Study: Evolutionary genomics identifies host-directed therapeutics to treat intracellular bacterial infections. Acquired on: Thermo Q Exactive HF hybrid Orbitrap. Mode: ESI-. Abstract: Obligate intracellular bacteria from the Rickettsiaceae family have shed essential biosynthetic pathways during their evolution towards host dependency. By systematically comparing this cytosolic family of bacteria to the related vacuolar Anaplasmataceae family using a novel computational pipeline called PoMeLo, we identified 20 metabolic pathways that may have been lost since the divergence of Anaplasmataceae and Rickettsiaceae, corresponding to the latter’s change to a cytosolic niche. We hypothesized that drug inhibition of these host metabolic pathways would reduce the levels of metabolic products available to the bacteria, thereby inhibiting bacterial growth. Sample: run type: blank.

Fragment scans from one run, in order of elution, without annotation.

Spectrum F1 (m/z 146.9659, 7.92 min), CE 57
[61.9882,100]
[87.9253,15]
[102.9491,18]
[105.9365,5]
[123.9464,8]

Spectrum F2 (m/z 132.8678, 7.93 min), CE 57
[109.0999,2]
[115.9206,8]
[132.8678,100]

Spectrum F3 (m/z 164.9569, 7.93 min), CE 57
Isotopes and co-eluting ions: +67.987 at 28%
[73.9726,2]
[78.9590,85]
[96.9696,100]

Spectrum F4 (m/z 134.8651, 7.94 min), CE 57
[69.5872,2]
[99.9255,3]
[116.4229,2]
[118.4335,2]
[134.8652,100]

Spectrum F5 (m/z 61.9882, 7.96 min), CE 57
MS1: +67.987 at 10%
[61.9882,100]

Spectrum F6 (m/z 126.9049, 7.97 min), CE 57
[50.9298,1]
[92.8811,1]
[126.9049,100]

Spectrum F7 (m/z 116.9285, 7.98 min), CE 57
[73.0295,2]
[99.9258,76]
[100.9258,2]
[116.9285,100]

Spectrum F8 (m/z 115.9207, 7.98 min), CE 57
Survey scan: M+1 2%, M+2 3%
[52.0404,3]
[93.5081,3]
[98.2485,4]
[99.9258,100]
[103.2703,4]
[115.9206,95]

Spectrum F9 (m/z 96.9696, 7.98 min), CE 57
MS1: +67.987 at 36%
[78.9590,100]
[96.9696,12]

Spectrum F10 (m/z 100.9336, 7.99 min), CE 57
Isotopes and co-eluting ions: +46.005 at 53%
[91.0023,36]
[100.9334,100]

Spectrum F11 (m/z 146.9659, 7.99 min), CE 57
[61.9883,100]
[81.9306,8]
[87.9254,23]
[102.9487,23]

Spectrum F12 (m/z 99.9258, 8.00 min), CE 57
[63.1037,3]
[64.2139,4]
[70.0842,3]
[73.4087,3]
[99.9258,100]

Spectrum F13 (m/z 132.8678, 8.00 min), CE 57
[115.0035,4]
[115.9207,13]
[132.8678,100]

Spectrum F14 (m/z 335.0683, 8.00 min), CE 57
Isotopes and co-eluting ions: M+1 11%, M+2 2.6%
[68.0985,4]
[79.9573,61]
[106.9804,5]
[237.0916,100]
[304.2474,4]

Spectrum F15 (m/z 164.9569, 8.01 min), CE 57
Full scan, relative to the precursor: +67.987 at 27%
[77.8704,4]
[78.9591,84]
[96.9696,100]

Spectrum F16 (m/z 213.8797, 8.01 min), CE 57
[59.3500,3]
[64.2700,3]
[66.6192,3]
[73.7584,2]
[74.4916,3]
[75.4712,3]
[99.9259,8]
[117.7379,3]
[131.7461,3]
[174.9845,3]
[177.9030,100]

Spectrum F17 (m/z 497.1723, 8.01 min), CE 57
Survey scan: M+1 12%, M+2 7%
[79.9574,52]
[80.9652,2]
[106.9809,2]
[237.0629,3]
[237.0914,100]
[237.1141,2]
[497.1722,29]

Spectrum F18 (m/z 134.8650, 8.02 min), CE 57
[51.5671,3]
[54.3399,3]
[64.1922,2]
[64.3599,3]
[80.5574,2]
[91.2826,2]
[94.9601,3]
[118.4477,2]
[134.8654,100]

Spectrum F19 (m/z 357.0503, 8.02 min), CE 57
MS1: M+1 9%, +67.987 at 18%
[78.9591,9]
[79.9574,48]
[80.9651,3]
[96.9697,5]
[136.0274,3]
[209.9290,3]
[237.0914,100]
[248.9550,3]
[357.0500,24]

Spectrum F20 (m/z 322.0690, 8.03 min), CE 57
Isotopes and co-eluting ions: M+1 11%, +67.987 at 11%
[59.0146,4]
[61.9882,46]
[79.9573,55]
[237.0915,100]
[322.0691,36]

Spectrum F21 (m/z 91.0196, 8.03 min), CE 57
[51.1003,92]
[53.0817,100]
[67.3473,89]
[87.8821,100]

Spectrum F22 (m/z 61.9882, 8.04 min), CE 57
[61.9882,100]

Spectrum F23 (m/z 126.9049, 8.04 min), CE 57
[69.0612,1]
[126.9049,100]

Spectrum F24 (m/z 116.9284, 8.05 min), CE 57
[99.9258,72]
[100.9258,2]
[116.9285,100]

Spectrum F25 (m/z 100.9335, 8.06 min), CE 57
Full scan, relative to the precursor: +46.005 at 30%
[54.9843,46]
[100.9331,100]

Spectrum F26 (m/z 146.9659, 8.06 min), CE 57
[61.9883,100]
[102.9492,14]
[118.9276,12]

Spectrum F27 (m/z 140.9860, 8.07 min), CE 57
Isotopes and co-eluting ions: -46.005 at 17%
[53.2173,98]
[57.3523,95]
[65.2991,89]
[76.0083,96]
[83.4359,99]
[88.7160,92]
[106.3686,100]

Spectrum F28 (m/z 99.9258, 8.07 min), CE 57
[58.5869,2]
[89.2212,3]
[99.9258,100]

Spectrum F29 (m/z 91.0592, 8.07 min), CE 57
[73.7452,7]
[81.6078,7]
[91.0592,100]

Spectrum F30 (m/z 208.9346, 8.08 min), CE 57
[54.7947,81]
[84.0004,82]
[91.6990,79]
[92.6029,79]
[103.3818,91]
[109.6971,74]
[145.0087,100]
[154.9479,94]
[163.3081,75]
[179.4306,89]

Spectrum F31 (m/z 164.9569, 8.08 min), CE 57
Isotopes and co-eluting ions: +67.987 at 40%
[78.9590,88]
[96.9695,100]
[121.0288,2]

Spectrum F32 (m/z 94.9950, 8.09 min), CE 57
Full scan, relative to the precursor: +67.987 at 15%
[69.9208,6]
[76.9700,100]
[83.9927,7]
[94.9949,41]

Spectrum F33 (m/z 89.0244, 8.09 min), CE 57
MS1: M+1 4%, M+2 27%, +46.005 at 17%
[81.5777,9]
[89.0244,100]

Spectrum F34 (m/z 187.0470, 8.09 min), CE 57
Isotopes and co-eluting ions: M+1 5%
[78.9591,27]
[91.0594,14]
[99.9257,100]
[115.9207,23]
[116.9284,10]
[116.9957,10]
[175.9434,5]

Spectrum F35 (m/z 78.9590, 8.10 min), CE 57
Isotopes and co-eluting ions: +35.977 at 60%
[50.6536,1]
[62.9639,1]
[78.9590,100]

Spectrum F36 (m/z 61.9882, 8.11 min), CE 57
[61.9882,100]

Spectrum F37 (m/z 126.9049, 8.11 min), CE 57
[60.0651,1]
[66.0350,1]
[120.0486,1]
[126.9049,100]

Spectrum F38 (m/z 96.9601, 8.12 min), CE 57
[78.9590,100]
[96.9602,7]

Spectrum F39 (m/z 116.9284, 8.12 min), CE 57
[73.0294,2]
[99.9258,77]
[99.9460,2]
[100.9258,2]
[116.9284,100]

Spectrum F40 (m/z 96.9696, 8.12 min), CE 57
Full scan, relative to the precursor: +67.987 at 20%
[78.9590,100]
[96.9696,12]

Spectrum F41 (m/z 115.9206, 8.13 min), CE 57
[65.9781,4]
[75.7341,4]
[99.9258,100]
[115.9206,95]

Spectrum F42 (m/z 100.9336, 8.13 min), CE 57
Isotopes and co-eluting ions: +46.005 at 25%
[71.8548,44]
[74.4146,43]
[80.3684,44]
[90.2121,46]
[100.9333,100]

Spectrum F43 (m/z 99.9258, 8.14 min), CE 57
[53.9097,3]
[76.1002,3]
[77.0949,4]
[99.9258,100]

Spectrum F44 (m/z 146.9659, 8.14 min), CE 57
[57.4079,11]
[61.9882,100]
[77.0348,10]
[80.7685,9]
[102.9486,20]
[142.7834,9]

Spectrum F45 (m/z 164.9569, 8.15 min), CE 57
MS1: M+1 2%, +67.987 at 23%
[78.9590,95]
[89.0888,2]
[96.9696,100]

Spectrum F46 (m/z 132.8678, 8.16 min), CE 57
[71.0138,9]
[76.9708,5]
[104.9255,6]
[115.0037,11]
[115.9207,17]
[120.8965,4]
[132.8679,100]

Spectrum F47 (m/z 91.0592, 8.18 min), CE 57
[60.4231,18]
[75.5726,17]
[77.3215,19]
[78.1515,17]
[91.0591,100]

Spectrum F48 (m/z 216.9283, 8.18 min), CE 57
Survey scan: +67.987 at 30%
[55.9019,4]
[78.9590,100]
[96.9696,94]
[99.9262,9]
[100.0379,5]
[116.9283,13]
[126.9774,4]
[133.0106,7]
[153.0176,4]
[162.8117,4]
[178.9027,5]
[198.9173,17]
[199.8511,14]
[199.8734,4]

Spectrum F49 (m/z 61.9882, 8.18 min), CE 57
[61.9882,100]

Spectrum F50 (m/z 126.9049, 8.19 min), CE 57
[71.1535,1]
[81.8366,1]
[87.2835,1]
[94.3745,1]
[126.9049,100]

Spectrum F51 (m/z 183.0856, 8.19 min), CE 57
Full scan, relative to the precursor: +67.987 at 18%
[53.0076,37]
[63.9623,76]
[73.0153,41]
[74.0215,69]
[116.9973,68]
[118.0044,80]
[155.0536,60]
[183.0849,100]

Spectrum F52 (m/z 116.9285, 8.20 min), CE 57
[99.9258,70]
[100.9259,2]
[116.9285,100]

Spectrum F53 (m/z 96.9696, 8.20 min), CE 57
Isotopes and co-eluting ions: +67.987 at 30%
[78.9591,100]
[96.9696,12]

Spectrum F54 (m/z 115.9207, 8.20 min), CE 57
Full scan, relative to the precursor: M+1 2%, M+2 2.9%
[51.3507,3]
[56.4501,3]
[98.3772,3]
[98.6268,3]
[99.9258,73]
[104.9242,3]
[115.9206,100]

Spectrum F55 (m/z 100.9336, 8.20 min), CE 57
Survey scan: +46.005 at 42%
[83.9974,32]
[100.9336,100]

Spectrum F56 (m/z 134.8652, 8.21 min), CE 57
[58.6212,4]
[60.6071,4]
[94.2395,4]
[99.9253,5]
[134.8653,100]

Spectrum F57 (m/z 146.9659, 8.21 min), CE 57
[61.9883,100]
[74.4277,9]
[81.3379,8]
[87.9251,19]
[102.9487,22]

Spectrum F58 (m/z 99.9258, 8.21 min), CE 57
[54.5596,4]
[58.1733,3]
[59.5405,4]
[99.9258,100]

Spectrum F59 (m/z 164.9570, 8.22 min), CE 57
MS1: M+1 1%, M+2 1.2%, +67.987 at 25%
[78.9590,79]
[96.9696,100]
[104.9290,3]

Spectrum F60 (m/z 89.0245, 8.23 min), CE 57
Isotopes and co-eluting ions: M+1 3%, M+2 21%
[59.5612,8]
[89.0244,100]

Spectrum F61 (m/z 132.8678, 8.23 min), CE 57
[56.0272,4]
[99.9254,5]
[115.0033,5]
[115.9203,13]
[132.8677,100]

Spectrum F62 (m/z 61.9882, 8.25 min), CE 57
[61.9882,100]

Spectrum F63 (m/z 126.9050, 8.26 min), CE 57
[50.3555,1]
[54.5192,1]
[93.5928,1]
[114.8428,1]
[126.9049,100]

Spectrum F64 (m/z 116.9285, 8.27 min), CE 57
[99.9258,75]
[100.9260,2]
[116.9285,100]

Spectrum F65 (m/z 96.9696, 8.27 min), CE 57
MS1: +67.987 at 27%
[78.9590,100]
[96.9696,12]

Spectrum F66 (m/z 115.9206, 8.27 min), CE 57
[51.5887,3]
[63.6946,3]
[69.8919,3]
[99.9258,63]
[115.9206,100]

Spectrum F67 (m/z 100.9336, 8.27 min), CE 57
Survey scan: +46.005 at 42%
[99.9258,100]
[100.9260,10]
[100.9336,11]

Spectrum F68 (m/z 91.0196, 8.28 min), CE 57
[53.5505,94]
[58.3677,82]
[59.5529,83]
[60.5485,90]
[62.7233,90]
[85.5516,90]
[87.4534,100]

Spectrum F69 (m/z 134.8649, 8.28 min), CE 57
[82.0506,3]
[92.0871,3]
[99.9259,3]
[134.8653,100]

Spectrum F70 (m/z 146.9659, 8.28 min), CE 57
[53.9132,7]
[61.9883,100]
[68.9955,8]
[87.9251,20]
[102.9490,19]
[123.9468,12]

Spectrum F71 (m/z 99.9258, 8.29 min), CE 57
[52.5747,4]
[55.3903,4]
[76.9701,3]
[89.2704,4]
[96.2577,4]
[97.0095,4]
[99.9258,100]

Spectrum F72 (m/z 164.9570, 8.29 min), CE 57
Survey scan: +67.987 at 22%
[67.0380,2]
[78.9590,89]
[96.9696,100]

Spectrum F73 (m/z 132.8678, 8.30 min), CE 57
[76.0232,3]
[92.1218,3]
[112.8638,4]
[115.0033,5]
[115.9208,10]
[132.8678,100]

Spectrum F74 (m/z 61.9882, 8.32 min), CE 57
[61.9882,100]
